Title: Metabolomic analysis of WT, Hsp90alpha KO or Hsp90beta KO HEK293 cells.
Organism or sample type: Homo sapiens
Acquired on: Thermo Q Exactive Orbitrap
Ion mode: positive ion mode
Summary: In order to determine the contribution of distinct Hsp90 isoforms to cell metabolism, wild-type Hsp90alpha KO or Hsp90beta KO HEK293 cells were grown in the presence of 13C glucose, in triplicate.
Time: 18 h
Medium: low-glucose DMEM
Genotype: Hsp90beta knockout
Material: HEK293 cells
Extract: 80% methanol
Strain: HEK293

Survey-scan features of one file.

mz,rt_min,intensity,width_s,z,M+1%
400.028,10.18,5.2e4,8,-,-
751.094,10.20,3.3e5,9,-,-
127.019,10.20,3.1e5,13,-,-
161.800,10.20,1.1e5,6,-,-
100.920,10.20,8.4e4,11,-,-
149.515,10.20,7.7e4,14,-,-
710.070,10.22,2.6e5,19,-,-
173.883,10.22,2.0e5,11,-,-
789.071,10.22,2.0e5,13,-,-
134.273,10.22,1.5e5,8,-,-
79.450,10.22,1.5e5,6,-,-
85.052,10.22,1.4e5,12,-,-
648.062,10.22,1.4e5,13,-,-
190.118,10.22,1.3e5,13,-,-
769.120,10.22,1.1e5,6,-,-
172.073,10.22,1.0e5,15,-,-
78.784,10.22,4.9e4,13,-,-
80.964,10.22,4.5e4,11,-,-
130.041,10.24,2.7e5,12,-,-
130.059,10.24,2.4e5,12,-,-
287.043,10.24,2.4e5,18,-,-
169.044,10.24,2.3e5,13,-,-
142.238,10.24,2.0e5,11,-,-
152.164,10.24,2.0e5,11,-,-
200.607,10.24,1.5e5,11,-,-
556.053,10.24,1.4e5,9,-,-
753.090,10.24,1.1e5,9,-,-
791.068,10.24,6.4e4,11,-,-
524.048,10.24,5.8e4,21,-,-
234.004,10.24,5.6e4,12,-,-
249.054,10.24,5.3e4,9,-,-
781.083,10.26,3.4e5,11,-,-
168.051,10.26,2.4e5,17,-,-
283.049,10.26,2.2e5,19,-,-
130.038,10.26,2.1e5,8,-,-
495.061,10.26,1.6e5,6,-,-
112.427,10.26,1.5e5,11,-,-
723.051,10.26,1.5e5,13,-,-
873.074,10.26,1.4e5,6,-,-
525.044,10.26,6.4e4,24,-,-
